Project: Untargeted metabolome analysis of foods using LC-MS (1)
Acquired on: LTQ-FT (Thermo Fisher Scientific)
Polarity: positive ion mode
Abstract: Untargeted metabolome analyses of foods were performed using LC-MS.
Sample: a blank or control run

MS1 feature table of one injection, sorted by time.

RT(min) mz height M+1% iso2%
100.65 760.464 6.4e3 - -
100.65 487.361 4.9e3 - -
100.65 490.268 4.0e3 - -
100.65 443.334 3.2e3 - -
100.65 465.379 3.0e3 - -
100.65 564.882 3.0e3 - -
100.65 392.228 2.9e3 - -
100.68 468.263 4.8e3 - -
100.68 644.592 4.8e3 - -
100.68 483.409 4.7e3 - -
100.68 448.257 3.2e3 - -
100.68 431.275 3.1e3 - -
100.70 479.848 5.6e3 - -
100.70 966.117 4.9e3 - -
100.70 1353.990 4.8e3 - -
100.70 774.594 4.7e3 - -
100.70 628.500 4.3e3 - -
100.70 849.520 4.0e3 - -
100.73 424.963 5.1e3 - -
100.76 671.959 5.0e3 - -
100.76 392.264 5.0e3 - -
100.76 463.234 5.0e3 - -
100.76 920.755 5.0e3 - -
100.76 460.384 5.0e3 - -
100.76 502.234 4.6e3 - -
100.76 716.437 4.4e3 - -
100.76 671.546 4.3e3 - -
100.76 702.538 3.7e3 - -
100.76 477.213 3.4e3 - -
100.76 253.086 3.0e3 - -
100.78 443.334 4.0e3 - -
100.78 716.554 2.9e3 - -
100.81 460.377 5.6e3 - -
100.81 452.395 4.7e3 - -
100.81 821.504 3.6e3 - -
100.81 527.435 3.5e3 - -
100.84 394.624 6.7e3 - -
100.84 422.257 6.1e3 - -
100.84 461.304 4.5e3 - -
100.84 502.250 4.0e3 - -
100.84 727.144 4.0e3 - -
100.84 780.192 3.8e3 - -
100.84 482.423 3.8e3 - -
100.84 408.368 3.1e3 - -
100.84 672.525 3.1e3 - -
100.87 267.268 5.8e3 - -
100.87 341.251 5.5e3 - -
100.87 281.247 3.8e3 - -
100.87 559.882 3.0e3 - -
100.87 794.207 3.0e3 63 -
100.87 377.326 2.9e3 - -
100.89 394.353 4.8e3 - -
100.89 266.233 4.4e3 - -
100.89 1129.403 4.1e3 - -
100.89 728.143 3.5e3 - -
100.89 936.569 3.1e3 - -
100.89 1112.162 3.0e3 - -
100.92 440.304 5.5e3 - -
100.92 439.382 3.7e3 - -
100.95 394.629 6.5e3 - -
100.95 405.264 3.4e3 - -
100.95 311.221 2.9e3 - -
100.98 1125.866 6.6e3 - -
100.98 436.306 5.2e3 - -
100.98 489.332 4.3e3 - -
100.98 399.308 3.4e3 - -
100.98 422.289 3.3e3 - -
100.98 428.249 3.3e3 - -
100.98 475.316 3.2e3 - -
100.98 421.352 3.1e3 - -
101.00 1381.127 6.7e3 - -
101.00 460.397 5.0e3 - -
101.00 920.769 4.6e3 - -
101.00 1104.917 4.5e3 - -
101.00 368.318 3.4e3 - -
101.00 346.259 3.4e3 - -
101.00 427.246 3.2e3 - -
101.00 967.604 3.1e3 - -
101.03 249.206 6.6e3 - -
101.03 396.259 4.9e3 - -
101.03 707.359 4.4e3 - -
101.03 668.349 4.4e3 - -
101.03 654.539 4.3e3 - -
101.06 267.268 5.7e3 - -
101.06 417.296 5.0e3 - -
101.06 560.755 4.0e3 - -
101.06 672.411 3.7e3 - -
101.06 345.282 3.4e3 - -
101.08 730.568 5.7e3 46 -
101.08 892.544 5.6e3 - -
101.08 920.745 4.9e3 - -
101.08 394.613 4.9e3 - -
101.08 394.353 3.5e3 - -
101.08 721.377 3.3e3 - -
101.08 1118.859 3.2e3 - -
101.08 749.419 3.1e3 - -
101.11 271.188 5.5e3 - -
101.11 283.263 5.0e3 - -
101.11 671.546 4.8e3 - -
101.11 493.294 4.3e3 - -
